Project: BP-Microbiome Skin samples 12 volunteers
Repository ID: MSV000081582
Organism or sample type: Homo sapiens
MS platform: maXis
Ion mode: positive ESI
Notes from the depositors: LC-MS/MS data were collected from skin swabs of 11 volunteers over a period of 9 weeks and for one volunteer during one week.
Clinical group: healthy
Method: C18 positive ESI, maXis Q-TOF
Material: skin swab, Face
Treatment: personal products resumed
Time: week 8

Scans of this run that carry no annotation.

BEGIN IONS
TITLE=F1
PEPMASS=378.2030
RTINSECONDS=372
107.9634 11
135.1143 16
159.1146 13
160.1997 15
192.2182 20
221.1220 10
252.0337 10
259.1558 18
278.1954 12
296.9121 15
297.2404 100
297.3679 3
298.2399 21
306.6817 11
307.2425 11
310.2605 7
310.9086 11
311.2347 3
323.1836 12
325.2776 15
341.2223 9
341.2517 12
341.2774 16
343.2272 14
352.9436 12
353.2312 13
359.2194 13
376.2393 9
END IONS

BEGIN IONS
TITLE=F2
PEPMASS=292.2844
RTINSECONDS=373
89.0593 53
107.0709 100
116.0774 34
123.1139 61
132.0699 61
132.1087 5
157.0849 32
177.1148 37
178.1640 35
178.9849 44
187.0579 25
227.0197 29
234.7432 5
248.0008 31
266.8575 5
273.1158 47
275.1466 35
275.2600 80
276.2590 15
END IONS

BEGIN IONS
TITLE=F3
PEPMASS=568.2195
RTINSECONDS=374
105.0351 28
149.0628 84
149.1281 32
150.0645 30
163.0784 32
165.0952 34
175.1098 28
179.1125 23
184.0764 41
193.0968 34
203.1485 28
207.1317 29
216.1339 30
227.1935 30
228.1714 35
237.1127 23
252.1378 24
280.2316 25
293.1663 38
297.2376 23
341.1022 100
342.1047 27
349.1742 41
363.2583 25
412.9300 43
443.8288 31
455.3569 30
460.7560 30
486.3374 30
493.2888 23
529.3251 32
532.8389 24
533.3529 28
534.0464 22
539.4949 24
551.3708 27
END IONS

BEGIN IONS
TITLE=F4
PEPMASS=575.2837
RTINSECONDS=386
111.0735 6
113.0559 4
133.0884 5
157.0873 4
203.1795 5
221.0686 6
232.0947 4
241.1797 5
273.1453 4
275.1630 5
287.2028 6
288.9945 4
307.2284 4
324.2708 4
325.9231 7
377.2539 5
390.1818 5
399.2339 4
435.3096 4
436.3263 5
455.3397 15
471.3084 5
491.0966 5
493.3062 5
495.3224 6
496.3353 9
497.3320 5
507.1492 6
538.3732 5
555.3595 9
557.3663 5
559.3627 5
573.3328 5
573.4375 8
573.5470 5
575.2839 100
END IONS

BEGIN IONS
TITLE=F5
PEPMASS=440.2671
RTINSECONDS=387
107.0811 32
113.1299 59
165.0900 18
173.1450 27
175.1374 21
180.9853 100
182.8351 25
183.0637 35
198.9955 31
199.9930 28
206.1544 11
217.0006 38
237.2167 34
254.2540 18
285.0508 24
285.1112 20
291.1581 16
303.2033 24
310.1379 27
311.1268 31
315.1926 24
322.2836 37
348.7174 26
363.3049 32
371.1589 50
384.3062 23
398.1107 21
399.1903 22
403.2159 31
404.2065 16
406.3035 17
407.1935 18
421.2526 12
424.3101 16
425.3074 36
440.2660 29
END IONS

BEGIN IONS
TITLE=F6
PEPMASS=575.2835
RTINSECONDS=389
89.0630 11
95.0824 10
114.0940 11
149.0245 23
163.0555 12
164.1718 10
199.1477 10
213.1661 10
229.0821 10
245.1601 12
257.0734 11
261.0666 14
265.0970 11
279.0481 11
279.1559 9
285.2052 12
289.9247 11
296.1932 11
297.2404 10
301.1449 15
325.1951 12
333.2421 9
339.1616 9
390.1898 10
411.7996 13
455.3271 29
456.3543 10
495.3188 19
499.1251 9
505.2595 9
545.1892 11
560.3460 10
561.3677 11
568.4786 11
573.4164 14
575.2852 100
END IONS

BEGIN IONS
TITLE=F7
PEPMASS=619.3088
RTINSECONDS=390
102.0683 3
133.0862 3
140.0669 3
195.0535 3
223.1069 2
228.2043 2
239.0886 5
243.1255 2
265.1040 2
266.1013 2
283.1107 3
291.7316 2
293.2104 2
307.1622 3
323.2514 3
327.1865 2
338.1006 3
338.1336 3
383.2769 2
405.2062 3
451.2978 3
455.3543 3
473.2137 2
499.3590 11
502.3189 3
502.7780 3
539.3513 4
539.4074 3
541.3572 2
572.4288 3
616.3558 2
616.4052 3
617.2099 3
617.3116 2
617.3896 3
619.3094 100
END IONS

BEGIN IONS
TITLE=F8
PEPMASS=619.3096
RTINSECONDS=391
99.9704 5
100.1096 5
195.0618 10
215.1209 7
239.0900 7
245.1289 6
283.1141 7
311.2275 5
315.2278 5
319.2252 6
335.1790 5
338.1262 6
338.2740 6
344.2620 5
346.3011 6
353.2721 7
365.1437 6
367.2550 6
370.9903 5
403.2198 5
405.3062 6
423.0701 6
446.3282 5
486.2934 6
498.2903 6
499.3610 14
500.3626 5
515.3616 6
516.3431 6
522.4048 5
532.3019 5
541.4163 5
584.5012 7
587.1379 5
597.1610 7
619.3088 100
END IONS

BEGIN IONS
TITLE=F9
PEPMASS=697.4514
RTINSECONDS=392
89.0574 10
128.1516 9
133.0880 13
148.0448 11
151.0765 12
177.1169 23
184.2112 9
193.1148 9
207.1402 9
276.8970 10
278.1753 9
287.1994 8
326.2139 8
327.2128 10
341.3029 9
349.1406 10
365.1285 8
368.2652 9
371.2201 9
374.1944 9
380.1359 8
471.3444 13
488.7426 9
494.3930 8
511.3322 10
562.4042 9
583.4514 8
586.4541 13
600.4691 100
601.4701 37
602.4648 13
605.4103 18
614.4617 10
642.4428 9
678.4567 9
695.0488 11
END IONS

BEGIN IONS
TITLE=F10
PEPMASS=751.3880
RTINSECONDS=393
151.1473 5
197.1273 5
216.9178 5
221.0805 5
221.1308 5
231.1689 6
251.1223 6
259.1877 8
261.2496 5
279.2340 5
297.2444 5
313.1559 5
339.2535 7
352.8911 5
365.1475 5
366.1358 7
368.2472 6
369.2578 5
371.1741 7
373.2759 5
437.1490 5
451.0570 5
457.2592 5
528.2780 5
543.3618 7
583.3724 6
619.3156 6
631.4303 12
638.4734 5
651.4512 5
655.3201 6
656.4962 5
672.4818 6
698.4491 6
748.5801 6
751.3886 100
END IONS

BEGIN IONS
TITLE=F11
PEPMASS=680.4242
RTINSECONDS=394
88.8942 37
101.0586 36
106.0755 46
133.0861 100
134.0879 42
139.0781 52
161.1151 43
177.1238 61
181.0886 39
185.0242 45
193.0844 36
207.1373 33
212.1542 39
227.1724 43
243.0883 35
243.1224 41
291.2266 49
312.3859 36
317.2463 47
323.2263 37
365.1461 39
366.3260 48
413.2045 39
448.1779 35
481.8539 37
492.7368 34
539.2038 38
584.4507 42
600.4667 98
601.4598 49
623.1257 36
639.4381 36
649.4909 34
677.3564 63
678.3695 40
678.4667 71
END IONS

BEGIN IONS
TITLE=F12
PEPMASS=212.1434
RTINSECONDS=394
80.9457 31
125.0425 37
193.9278 21
195.1034 30
195.1284 45
212.1405 100
END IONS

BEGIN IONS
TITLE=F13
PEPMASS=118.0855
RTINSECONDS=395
117.9675 22
118.0867 100
END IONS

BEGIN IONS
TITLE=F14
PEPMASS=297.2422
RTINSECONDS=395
89.9978 50
95.0881 54
97.0992 47
123.1116 42
125.1292 43
140.1115 31
151.1619 5
159.1169 38
169.1554 21
173.0768 34
183.1378 46
183.1738 28
201.1556 34
205.0881 31
232.2187 54
232.2884 9
246.1912 5
251.2292 51
252.2335 39
279.2228 54
280.2331 100
280.3245 20
283.1674 25
295.1537 57
295.1947 47
297.2463 63
END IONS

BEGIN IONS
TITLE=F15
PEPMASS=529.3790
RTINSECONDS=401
99.0443 38
111.0694 55
124.0775 50
133.0869 100
143.1065 52
144.0712 55
165.1309 53
169.1944 46
177.1107 80
201.1727 47
221.0806 38
221.1308 42
232.1584 47
233.1530 39
236.9688 41
239.1210 40
243.1505 44
248.1918 51
277.2247 38
283.2179 47
287.6849 41
293.0710 48
296.1932 43
309.1864 40
314.7481 46
414.2682 41
414.7579 53
436.7834 51
437.2780 54
467.2348 37
503.0010 39
520.8610 91
520.8906 56
521.8963 42
527.4744 41
529.3789 59
END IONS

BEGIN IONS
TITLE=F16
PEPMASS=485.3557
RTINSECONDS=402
81.0693 44
113.1329 51
117.0905 61
124.0792 51
125.0938 47
133.0874 70
134.1018 42
150.1057 58
164.1056 55
177.0857 47
177.1086 65
179.1392 49
210.1117 48
213.2173 57
230.1606 46
239.1897 50
240.9854 44
243.1567 52
248.2169 54
257.2498 51
265.1619 61
275.1599 45
277.2181 44
292.2277 53
298.1707 44
314.7376 44
329.2696 72
336.7607 48
384.2374 89
385.2345 58
392.7405 100
465.3805 58
476.8377 62
477.3431 71
477.8429 88
483.4265 43
END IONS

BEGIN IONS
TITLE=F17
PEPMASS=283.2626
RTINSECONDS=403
110.1015 53
111.0799 69
111.1197 34
111.1365 36
125.1294 50
129.0918 59
129.1280 57
134.8787 79
138.8275 7
139.1110 60
149.1306 64
150.1373 74
151.1083 62
163.1510 100
170.9704 69
177.1651 62
180.1597 36
184.9811 60
191.1805 71
206.0175 16
209.2026 44
226.1849 60
248.2483 93
249.1480 77
255.0852 66
265.1489 72
265.2137 65
265.2609 77
266.2506 84
266.2766 58
283.2663 53
END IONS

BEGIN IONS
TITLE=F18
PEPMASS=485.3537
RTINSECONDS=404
85.1007 73
87.0539 45
89.0569 81
91.0761 57
97.1032 46
102.0724 65
114.0919 58
133.0867 100
134.0932 76
139.0547 56
140.0703 52
161.1421 51
164.1565 59
177.1161 58
183.2090 52
195.0952 58
199.1225 64
221.1338 50
261.7126 59
274.1583 53
283.1476 53
287.1632 48
315.1855 51
340.1985 45
357.9432 60
360.2034 46
362.2133 48
384.2310 50
384.7390 79
386.2339 46
402.2744 50
432.3492 49
466.3861 68
470.2217 50
479.8098 53
485.3517 72
END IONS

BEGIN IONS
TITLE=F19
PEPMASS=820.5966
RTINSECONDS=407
89.0612 20
111.1166 15
125.1293 14
133.0845 48
140.0693 13
169.0781 16
177.1124 21
178.1163 33
183.2117 13
205.1595 15
221.1131 15
229.1303 15
245.1353 17
257.2615 16
277.1420 13
310.2010 14
315.2209 17
319.1970 17
340.2206 14
355.2967 14
381.2688 17
404.0268 17
421.2813 14
433.2840 16
453.3020 14
461.2470 15
481.3090 15
509.2937 18
523.3552 15
540.8580 13
651.9407 17
654.7659 16
670.3623 14
818.5121 21
818.6113 15
820.5980 100
END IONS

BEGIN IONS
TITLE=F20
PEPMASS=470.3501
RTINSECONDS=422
89.0584 56
97.0991 31
99.1115 37
102.0682 31
103.0769 32
106.0897 40
111.0734 29
124.0808 38
133.0858 49
135.0956 31
151.1203 32
177.1154 81
180.1034 30
183.2044 33
199.1274 37
199.1503 35
221.1355 52
239.1339 31
244.2083 34
298.7471 32
311.2147 39
318.1921 33
320.7631 64
325.1983 31
348.1529 32
362.2270 100
362.7231 64
370.7369 40
371.2197 34
373.7057 31
415.2513 32
440.3214 30
452.3674 44
461.8378 75
462.3388 35
470.3444 46
END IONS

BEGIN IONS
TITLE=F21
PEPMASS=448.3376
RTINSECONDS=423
89.0591 100
89.0779 34
117.0931 38
133.0849 77
155.0970 31
163.0425 37
164.1053 38
166.0925 39
183.2086 41
195.1281 32
199.1193 47
208.1454 39
210.1146 42
221.1377 69
232.1322 33
243.1510 38
254.1394 36
273.1777 34
276.1561 33
279.2052 37
285.2315 32
287.1788 38
315.2915 37
318.1884 33
320.7557 34
321.2442 44
323.2437 32
329.1967 32
331.2088 32
340.2093 97
340.7086 50
348.7093 32
369.2966 97
429.3115 44
439.8260 62
440.3256 47
END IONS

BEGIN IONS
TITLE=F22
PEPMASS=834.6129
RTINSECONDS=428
121.1081 20
133.0883 22
173.1213 21
183.2114 23
209.0758 26
221.1483 19
223.1394 29
241.1826 29
249.2230 20
255.2278 21
266.1692 19
276.1299 20
298.9774 19
299.2112 23
317.2178 23
363.2920 28
367.1404 21
409.2616 17
415.2353 21
465.2254 20
467.3675 21
469.1527 18
471.2650 19
471.5153 18
474.2603 19
481.3258 22
515.2539 26
516.2570 23
633.2046 21
659.2848 19
688.0641 25
778.4400 22
797.5244 17
800.5588 26
814.4326 21
834.6104 100
END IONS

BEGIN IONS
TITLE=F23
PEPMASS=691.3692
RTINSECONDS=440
196.8624 12
203.1429 15
215.1385 10
262.9233 12
267.1922 10
278.8789 14
311.2242 13
321.0430 12
335.1830 10
341.0718 9
363.1978 13
365.1388 12
372.1401 14
377.2773 11
378.3245 11
379.2762 10
381.2106 9
391.2903 11
412.2921 10
439.3382 12
444.2269 10
471.3520 9
537.4377 11
571.4222 26
572.4136 19
589.4197 14
612.4733 17
627.1920 17
643.2800 13
645.4802 11
660.4092 11
685.9756 10
687.4030 8
688.4510 11
689.4728 30
691.3649 100
END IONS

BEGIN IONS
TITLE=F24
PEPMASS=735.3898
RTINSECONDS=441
133.0793 9
137.1345 8
139.1556 11
209.1509 8
210.0920 11
218.1641 10
223.1694 10
261.1116 11
303.1861 9
314.8222 8
337.1037 8
374.1293 8
377.0264 10
394.3556 7
395.0112 8
406.3878 10
427.1404 8
459.3150 8
490.1943 7
516.2532 10
527.3923 7
533.3164 9
536.0652 9
563.3573 10
596.8021 10
601.3368 9
615.4391 35
634.4617 8
636.4741 7
647.3047 9
649.4307 10
653.0021 10
673.1704 10
675.4779 10
732.4190 8
735.3881 100
END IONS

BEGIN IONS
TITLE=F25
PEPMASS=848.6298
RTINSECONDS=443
89.0600 8
107.0771 7
113.1331 6
117.0929 8
127.1477 8
133.0872 18
140.0669 6
144.1094 7
156.1818 7
161.1194 7
175.0940 17
177.1110 15
199.1281 7
231.1811 6
235.1150 6
237.2229 6
241.2601 6
283.1737 6
305.9859 7
319.9397 7
329.3056 6
347.2527 6
347.3193 6
501.3617 7
505.3266 6
523.3643 6
547.3730 6
571.0173 6
623.4288 6
712.3298 6
807.8207 6
831.5307 6
831.5968 8
845.4322 6
845.5073 6
848.6291 100
END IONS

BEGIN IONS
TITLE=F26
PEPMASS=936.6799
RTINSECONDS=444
177.1080 26
178.1720 26
281.0075 27
291.1785 22
307.2285 21
321.0393 19
349.2114 19
363.1826 21
368.2616 20
373.2338 23
436.3058 19
439.2548 20
441.2319 17
445.3756 18
484.3754 20
510.4293 19
555.2755 23
570.1246 18
585.1169 25
586.7289 21
591.4138 23
600.3134 20
615.4384 17
619.3159 19
638.4587 25
658.8569 24
673.4797 19
682.6733 24
684.4560 20
685.0750 22
698.1448 18
787.5302 22
846.1548 20
919.6338 19
934.6129 21
936.6807 100
END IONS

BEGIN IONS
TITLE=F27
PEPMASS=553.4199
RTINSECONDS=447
87.0428 4
109.1025 4
154.0056 4
164.0750 5
171.1393 5
176.8635 5
187.1313 7
204.8890 4
217.1024 5
242.8560 4
249.1824 5
255.1709 8
262.2242 4
268.2231 4
275.1697 4
277.2511 4
283.9745 6
299.1950 100
300.1992 32
301.2130 4
301.8168 4
328.1558 4
333.1913 4
337.1912 4
354.2743 5
365.2274 4
401.2424 5
493.3549 6
499.3961 5
528.4884 4
535.3887 5
537.4191 7
550.3489 5
551.3467 4
551.4635 4
551.8657 6
END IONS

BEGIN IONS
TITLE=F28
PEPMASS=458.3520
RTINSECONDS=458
133.0840 16
143.9997 9
145.1040 9
147.1128 10
149.0553 6
156.1470 10
172.1212 6
190.1348 15
203.1769 10
204.1812 8
216.9180 8
240.9670 6
241.9957 7
245.1478 9
273.9314 8
282.2620 9
289.1807 6
299.8207 7
305.2527 8
313.6594 7
323.2302 9
340.3197 7
350.9709 10
371.2625 9
386.0309 6
387.8884 7
421.3671 7
424.1015 9
435.0073 6
438.4429 9
441.4033 7
449.2859 7
451.8684 8
455.2342 6
456.3546 8
458.3539 100
END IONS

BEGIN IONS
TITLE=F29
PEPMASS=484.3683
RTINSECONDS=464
89.0576 86
97.0973 63
102.0623 78
133.0872 71
135.1142 49
140.0080 84
167.1140 78
177.1109 67
183.1389 61
199.1280 63
210.1178 80
213.1369 80
221.1721 79
227.1244 66
229.1632 63
253.2247 64
275.2157 58
300.3059 79
303.1581 58
343.3110 68
356.7855 72
362.2320 91
363.2202 67
368.3491 63
370.7375 66
383.3201 64
402.3380 71
410.7754 55
461.2636 84
464.3942 100
465.3800 57
469.2692 71
475.8484 70
476.3553 96
482.3122 64
484.3706 72
END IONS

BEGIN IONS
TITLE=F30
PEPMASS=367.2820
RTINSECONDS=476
86.0958 26
90.9756 20
93.0713 22
99.0424 5
115.0751 26
125.0582 19
184.8892 41
223.1189 22
229.0822 21
269.2269 14
273.2999 17
286.1696 12
301.2174 16
305.2422 12
305.2804 17
306.2467 4
309.1305 13
310.2465 17
324.0168 23
333.2894 25
348.3204 9
352.2791 16
355.2030 16
362.0356 12
362.9137 4
365.0679 11
365.1350 20
365.2607 13
367.2826 100
END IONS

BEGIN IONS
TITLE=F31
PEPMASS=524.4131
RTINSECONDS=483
89.0612 38
93.0694 43
133.0892 46
141.0946 33
141.1584 40
169.0858 38
169.1970 38
199.1254 51
205.1310 30
209.0761 43
209.1365 37
233.1712 31
256.1563 33
314.3074 32
315.2826 46
323.2265 46
337.1255 40
345.2478 44
352.7943 43
363.2736 49
408.3337 34
441.3525 41
441.4073 35
453.2596 31
454.2209 41
459.1233 38
464.3475 32
465.1274 35
479.3919 63
497.3947 34
504.4039 41
509.4387 39
518.3782 43
521.3900 46
522.3593 49
524.4077 100
END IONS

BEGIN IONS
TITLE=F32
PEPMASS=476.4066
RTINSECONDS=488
97.1032 43
121.0120 31
130.1601 55
135.0103 40
135.1235 42
149.1281 100
151.0374 35
172.0116 30
176.1478 44
215.1297 33
221.1427 43
223.1159 50
224.9011 46
227.1665 44
247.1313 27
258.2317 30
259.1586 31
260.1520 53
262.2918 34
275.1433 46
281.2542 35
291.0882 45
292.0832 52
292.9349 25
293.2072 31
312.8008 28
339.1580 37
403.2037 50
404.2062 40
423.3510 37
423.3741 35
424.3675 26
457.0596 29
457.1064 44
459.2655 52
460.2697 67
END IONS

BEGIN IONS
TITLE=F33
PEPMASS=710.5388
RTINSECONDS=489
89.0599 30
107.0894 25
133.0848 36
178.1215 24
187.1612 28
207.0630 24
215.1284 100
216.1280 26
238.8730 21
239.1219 28
247.1125 19
250.1907 22
259.1493 21
281.2074 22
285.2723 20
303.1841 20
305.2455 20
315.2208 28
329.1973 23
329.7133 27
365.1476 25
383.2119 27
395.2441 26
499.4049 26
507.0931 22
535.6692 25
579.0927 24
582.4365 20
623.4088 21
645.3990 24
662.9810 21
664.1588 20
672.5306 21
677.5044 21
695.4736 25
710.5435 38
END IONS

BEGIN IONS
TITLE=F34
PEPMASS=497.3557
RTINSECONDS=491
111.0798 50
135.1143 44
148.0618 52
155.1103 53
181.1670 52
209.0416 41
210.1525 53
227.9492 44
228.8896 56
270.3239 32
278.0992 62
283.2480 100
311.2522 36
315.8600 43
316.2947 39
328.2350 52
343.1860 43
347.8975 50
357.1463 41
358.2328 33
368.3073 37
381.2865 49
382.2800 99
385.3525 62
391.3019 61
395.3035 53
421.4077 50
423.2852 56
424.2937 47
455.2085 48
459.1913 50
463.3712 49
478.3478 35
479.3962 63
480.3716 60
481.4441 33
END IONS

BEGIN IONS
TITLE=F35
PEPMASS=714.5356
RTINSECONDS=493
97.0994 40
103.0751 47
133.0886 45
137.1299 29
148.0305 40
155.1105 33
161.0816 27
199.1367 29
209.1452 44
266.1470 31
293.1870 30
319.1510 31
339.2864 29
345.9095 32
353.2875 39
395.2129 33
396.8428 36
405.8352 34
416.1561 32
483.2520 40
494.5616 57
535.7618 44
539.4215 26
549.3566 31
613.4185 31
617.4581 64
618.4657 37
619.4746 41
646.4758 26
674.4247 37
687.8829 29
710.7024 39
711.5453 29
712.4191 31
712.4576 27
714.5439 100
END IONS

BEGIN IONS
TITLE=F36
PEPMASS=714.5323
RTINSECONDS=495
89.0556 76
103.0771 68
127.1522 62
136.0820 65
141.0876 66
173.0824 81
175.1310 72
184.8839 59
215.1270 76
255.0599 57
275.2853 71
282.1986 51
306.1808 57
307.1521 56
315.9132 99
323.1516 75
328.1488 75
335.2267 53
342.9911 59
351.2279 74
385.2463 100
389.0090 90
418.3041 74
423.3528 69
452.8240 85
507.1607 65
510.7890 54
628.2133 82
665.4459 57
670.4861 71
677.4119 53
695.6996 68
710.5115 56
710.5592 57
710.9514 90
712.5372 65
END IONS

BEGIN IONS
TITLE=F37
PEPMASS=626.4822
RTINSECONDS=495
101.0986 23
125.1005 27
136.0541 24
145.1255 27
161.0942 24
177.1122 27
205.1140 18
235.2156 20
265.1554 18
270.7033 29
283.1711 22
284.0918 23
294.1748 28
300.3062 19
318.8703 21
387.2387 20
389.2089 22
405.8470 25
412.7766 21
423.2913 19
426.8652 18
457.9442 27
480.3675 27
519.4243 20
556.7709 28
557.1650 20
578.1700 22
581.4557 30
582.4800 20
608.4555 18
609.4982 20
619.7415 18
623.3247 25
624.0744 20
624.3326 20
626.4906 100
END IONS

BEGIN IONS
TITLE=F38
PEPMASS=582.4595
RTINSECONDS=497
126.0986 22
133.0909 32
177.1098 25
179.1207 21
184.8812 17
209.1510 30
215.1270 25
216.9210 29
218.9165 28
223.0923 23
241.0997 28
284.9135 20
295.1474 27
299.3047 18
316.2950 22
326.2897 27
341.2960 20
344.8713 18
407.1819 26
408.7559 20
421.3552 20
443.3225 26
463.1148 25
468.7404 20
523.3373 23
527.2739 21
537.4268 49
538.4477 20
551.0399 24
563.4189 22
564.4291 19
565.4119 19
565.4922 22
579.4281 21
580.4670 19
582.4596 100
END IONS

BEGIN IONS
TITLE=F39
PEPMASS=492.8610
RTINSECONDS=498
91.0513 39
107.9675 42
115.1106 67
116.1159 47
117.0896 100
118.0885 37
131.0824 31
135.1211 30
159.1295 40
173.1560 97
174.1430 42
185.1411 49
201.1106 31
203.0209 30
214.1577 43
217.1110 48
222.1577 30
231.1953 39
241.2044 34
243.1844 48
265.2231 39
269.7292 35
272.1900 41
287.2398 40
289.2310 30
298.7370 30
320.8610 56
328.2168 30
417.2918 34
426.7129 40
429.3533 32
442.4476 32
468.8602 44
474.3515 31
475.3738 36
479.4089 32
END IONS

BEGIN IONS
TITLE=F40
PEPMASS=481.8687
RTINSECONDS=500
98.9849 51
101.0945 46
115.1143 56
117.0918 94
118.0885 42
159.1295 70
173.1554 100
175.1334 53
175.1623 42
184.8864 40
191.9040 58
193.1259 43
209.1162 43
228.9196 42
231.2039 45
234.1815 48
237.2197 41
242.2645 50
261.2110 56
270.8798 45
274.2306 53
291.2154 39
307.9501 52
308.2397 36
329.1719 41
337.1034 40
402.2463 47
423.3441 48
425.3179 42
427.3620 53
438.1678 38
443.3387 37
462.3787 38
463.4060 44
465.4144 42
480.3584 42
END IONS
